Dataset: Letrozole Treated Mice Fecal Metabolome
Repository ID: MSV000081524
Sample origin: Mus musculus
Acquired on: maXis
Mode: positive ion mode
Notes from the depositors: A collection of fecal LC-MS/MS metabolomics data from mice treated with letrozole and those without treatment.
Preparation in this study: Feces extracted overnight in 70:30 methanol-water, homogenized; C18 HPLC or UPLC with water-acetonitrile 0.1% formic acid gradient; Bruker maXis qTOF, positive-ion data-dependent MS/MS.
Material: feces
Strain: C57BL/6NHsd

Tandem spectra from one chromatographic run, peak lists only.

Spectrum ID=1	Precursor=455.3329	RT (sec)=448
M/Z | rel. int.
----- | -----
115.033 | 219
170.983 | 33
175.112 | 33
199.131 | 30
208.139 | 30
211.231 | 32
216.980 | 29
255.192 | 35
282.083 | 27
321.212 | 35
329.084 | 32
363.284 | 32
389.722 | 29
455.332 | 999
END

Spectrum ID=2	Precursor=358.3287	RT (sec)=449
M/Z | rel. int.
----- | -----
105.028 | 999
106.031 | 65
109.101 | 54
163.071 | 345
164.075 | 86
201.163 | 51
305.228 | 114
307.221 | 50
321.206 | 165
323.240 | 94
324.243 | 52
339.216 | 143
341.246 | 147
342.253 | 53
END

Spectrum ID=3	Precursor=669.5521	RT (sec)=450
M/Z | rel. int.
----- | -----
115.070 | 60
117.087 | 97
163.075 | 60
254.192 | 62
337.099 | 188
338.102 | 71
345.235 | 164
346.269 | 999
347.271 | 134
365.137 | 173
366.130 | 125
369.126 | 60
449.280 | 61
513.293 | 67
END

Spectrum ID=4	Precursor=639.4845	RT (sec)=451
M/Z | rel. int.
----- | -----
321.215 | 56
322.212 | 41
337.102 | 999
338.108 | 199
339.218 | 425
340.229 | 37
357.228 | 356
358.235 | 96
359.226 | 32
359.260 | 109
375.239 | 314
376.247 | 67
637.356 | 60
639.484 | 93
END

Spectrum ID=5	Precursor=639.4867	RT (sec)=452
M/Z | rel. int.
----- | -----
323.126 | 56
325.209 | 46
337.103 | 999
338.110 | 239
339.219 | 104
340.215 | 52
341.248 | 48
357.226 | 281
358.235 | 65
359.259 | 128
365.130 | 121
375.240 | 172
376.243 | 96
410.276 | 44
END

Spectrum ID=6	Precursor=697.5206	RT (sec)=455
M/Z | rel. int.
----- | -----
131.066 | 30
137.076 | 26
203.178 | 22
280.234 | 28
337.104 | 81
338.105 | 37
365.136 | 128
381.112 | 30
416.673 | 21
455.225 | 22
583.159 | 22
623.075 | 22
695.399 | 34
697.521 | 999
END

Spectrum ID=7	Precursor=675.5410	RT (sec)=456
M/Z | rel. int.
----- | -----
98.098 | 27
138.130 | 30
149.058 | 29
149.093 | 23
163.072 | 137
165.123 | 23
243.096 | 38
261.220 | 43
279.229 | 280
280.232 | 32
337.102 | 571
338.113 | 24
365.135 | 999
366.134 | 36
END

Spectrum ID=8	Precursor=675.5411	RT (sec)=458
M/Z | rel. int.
----- | -----
91.054 | 21
149.054 | 29
163.072 | 105
279.227 | 78
297.239 | 22
337.102 | 498
338.104 | 36
361.273 | 31
362.266 | 24
365.133 | 999
366.139 | 32
END

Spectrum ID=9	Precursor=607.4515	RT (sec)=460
M/Z | rel. int.
----- | -----
166.917 | 52
177.105 | 55
187.139 | 55
293.168 | 65
293.206 | 64
300.678 | 64
337.100 | 260
337.232 | 277
338.236 | 75
355.232 | 97
356.229 | 118
365.129 | 170
605.408 | 95
607.453 | 999
END

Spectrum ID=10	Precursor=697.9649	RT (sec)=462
M/Z | rel. int.
----- | -----
99.078 | 509
157.116 | 427
175.129 | 999
197.109 | 442
204.151 | 451
233.169 | 798
245.144 | 469
291.210 | 390
353.070 | 536
381.105 | 378
382.231 | 393
391.190 | 405
419.323 | 429
507.130 | 433
END

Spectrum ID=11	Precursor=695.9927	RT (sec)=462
M/Z | rel. int.
----- | -----
117.085 | 999
157.118 | 335
175.133 | 959
176.133 | 349
244.161 | 258
291.213 | 293
337.106 | 572
338.102 | 318
365.132 | 655
366.144 | 476
381.106 | 604
384.190 | 272
621.422 | 281
623.364 | 388
END

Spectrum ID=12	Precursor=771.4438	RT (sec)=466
M/Z | rel. int.
----- | -----
109.024 | 44
117.086 | 52
175.129 | 39
179.031 | 40
184.068 | 64
337.103 | 999
338.106 | 180
339.103 | 47
356.103 | 41
365.105 | 45
457.329 | 186
458.335 | 67
495.260 | 42
604.274 | 43
END

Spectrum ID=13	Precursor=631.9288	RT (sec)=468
M/Z | rel. int.
----- | -----
117.086 | 185
131.066 | 79
157.119 | 106
175.127 | 201
186.125 | 127
219.111 | 83
225.145 | 78
233.176 | 195
291.218 | 87
319.221 | 84
337.068 | 89
337.104 | 999
365.132 | 118
501.392 | 84
END

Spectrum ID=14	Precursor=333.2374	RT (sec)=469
M/Z | rel. int.
----- | -----
105.029 | 808
106.032 | 50
149.056 | 999
149.089 | 21
150.058 | 108
240.267 | 39
END

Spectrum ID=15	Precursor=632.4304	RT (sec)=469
M/Z | rel. int.
----- | -----
117.090 | 81
164.917 | 153
186.121 | 157
224.870 | 90
233.169 | 98
299.728 | 89
321.244 | 160
322.253 | 112
333.231 | 114
337.103 | 999
365.127 | 104
459.335 | 92
519.337 | 108
630.442 | 107
END

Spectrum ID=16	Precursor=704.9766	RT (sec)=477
M/Z | rel. int.
----- | -----
163.075 | 36
175.127 | 52
184.069 | 92
233.170 | 66
249.125 | 34
297.242 | 36
307.180 | 35
337.104 | 103
338.105 | 46
365.133 | 999
366.135 | 123
391.321 | 39
505.330 | 38
587.322 | 35
END

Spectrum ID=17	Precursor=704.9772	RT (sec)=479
M/Z | rel. int.
----- | -----
163.073 | 78
175.125 | 101
184.069 | 65
186.118 | 43
215.143 | 36
230.154 | 30
279.232 | 48
297.244 | 46
337.104 | 56
365.134 | 999
366.138 | 118
397.220 | 48
637.368 | 39
702.461 | 34
END

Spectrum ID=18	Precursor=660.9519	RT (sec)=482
M/Z | rel. int.
----- | -----
103.036 | 166
135.111 | 114
157.110 | 143
175.131 | 280
203.124 | 155
233.172 | 115
277.216 | 126
295.225 | 159
297.235 | 114
327.250 | 421
337.101 | 999
338.109 | 350
348.287 | 283
451.284 | 117
END

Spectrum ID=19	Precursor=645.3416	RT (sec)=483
M/Z | rel. int.
----- | -----
149.057 | 73
150.060 | 22
331.222 | 250
332.227 | 45
333.152 | 21
335.252 | 189
336.256 | 41
337.102 | 999
338.104 | 125
365.137 | 21
END

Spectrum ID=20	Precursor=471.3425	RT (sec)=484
M/Z | rel. int.
----- | -----
95.004 | 82
123.115 | 67
155.012 | 67
166.089 | 55
189.126 | 99
195.131 | 120
233.028 | 49
295.147 | 71
312.241 | 56
316.215 | 58
321.275 | 131
456.315 | 69
461.294 | 53
471.342 | 999
END

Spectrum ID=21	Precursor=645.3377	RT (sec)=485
M/Z | rel. int.
----- | -----
149.058 | 77
331.155 | 22
331.221 | 232
332.224 | 40
333.273 | 63
335.261 | 39
337.102 | 999
338.102 | 151
339.109 | 31
END

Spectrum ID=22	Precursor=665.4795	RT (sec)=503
M/Z | rel. int.
----- | -----
117.087 | 233
164.916 | 107
175.126 | 132
337.101 | 999
338.107 | 175
349.205 | 126
351.116 | 141
353.079 | 149
359.166 | 121
365.131 | 217
367.294 | 117
407.299 | 109
657.506 | 121
663.466 | 274
END

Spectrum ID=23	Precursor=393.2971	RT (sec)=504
M/Z | rel. int.
----- | -----
95.080 | 73
111.040 | 71
113.057 | 48
123.040 | 999
123.114 | 98
124.044 | 137
125.049 | 58
137.057 | 110
163.092 | 49
164.912 | 45
185.057 | 44
264.149 | 51
333.268 | 44
361.272 | 66
END

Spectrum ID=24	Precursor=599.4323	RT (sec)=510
M/Z | rel. int.
----- | -----
121.097 | 83
159.092 | 93
303.208 | 166
317.211 | 75
319.192 | 407
321.225 | 726
322.230 | 297
337.101 | 165
337.202 | 999
338.206 | 245
339.238 | 440
340.236 | 89
355.216 | 319
357.246 | 104
END

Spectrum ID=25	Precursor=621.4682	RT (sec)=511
M/Z | rel. int.
----- | -----
279.237 | 10
283.028 | 17
307.220 | 36
308.257 | 9
309.200 | 10
321.236 | 10
337.105 | 16
337.188 | 10
337.233 | 341
338.102 | 14
338.235 | 80
339.238 | 25
619.425 | 10
621.469 | 999
END

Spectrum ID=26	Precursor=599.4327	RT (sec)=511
M/Z | rel. int.
----- | -----
95.076 | 135
151.108 | 114
152.004 | 181
211.039 | 110
235.203 | 248
261.215 | 152
262.220 | 110
279.230 | 817
285.240 | 148
297.241 | 165
303.212 | 145
321.227 | 469
337.202 | 999
339.234 | 144
END

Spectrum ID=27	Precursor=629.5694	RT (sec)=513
M/Z | rel. int.
----- | -----
97.096 | 104
111.114 | 86
121.097 | 92
135.112 | 330
149.129 | 230
157.117 | 102
163.143 | 123
205.193 | 135
247.239 | 769
248.248 | 125
265.249 | 998
266.250 | 126
297.277 | 999
298.280 | 230
END

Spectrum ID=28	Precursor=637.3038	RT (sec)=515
M/Z | rel. int.
----- | -----
117.087 | 89
147.115 | 183
325.207 | 250
337.019 | 388
337.098 | 103
365.135 | 60
393.087 | 465
469.115 | 127
525.179 | 416
526.177 | 146
581.240 | 999
582.246 | 288
583.249 | 54
637.302 | 359
END

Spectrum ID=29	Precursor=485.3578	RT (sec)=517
M/Z | rel. int.
----- | -----
130.069 | 48
161.090 | 40
162.017 | 136
163.025 | 62
164.918 | 45
187.144 | 67
203.136 | 46
258.143 | 45
305.198 | 45
338.270 | 54
366.144 | 42
429.289 | 45
445.232 | 56
485.359 | 999
END

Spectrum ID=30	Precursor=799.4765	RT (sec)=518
M/Z | rel. int.
----- | -----
101.094 | 59
184.068 | 235
205.142 | 64
337.104 | 234
483.384 | 64
485.356 | 999
486.369 | 270
487.370 | 140
532.331 | 80
545.677 | 70
681.423 | 57
685.396 | 69
795.026 | 55
795.531 | 100
END
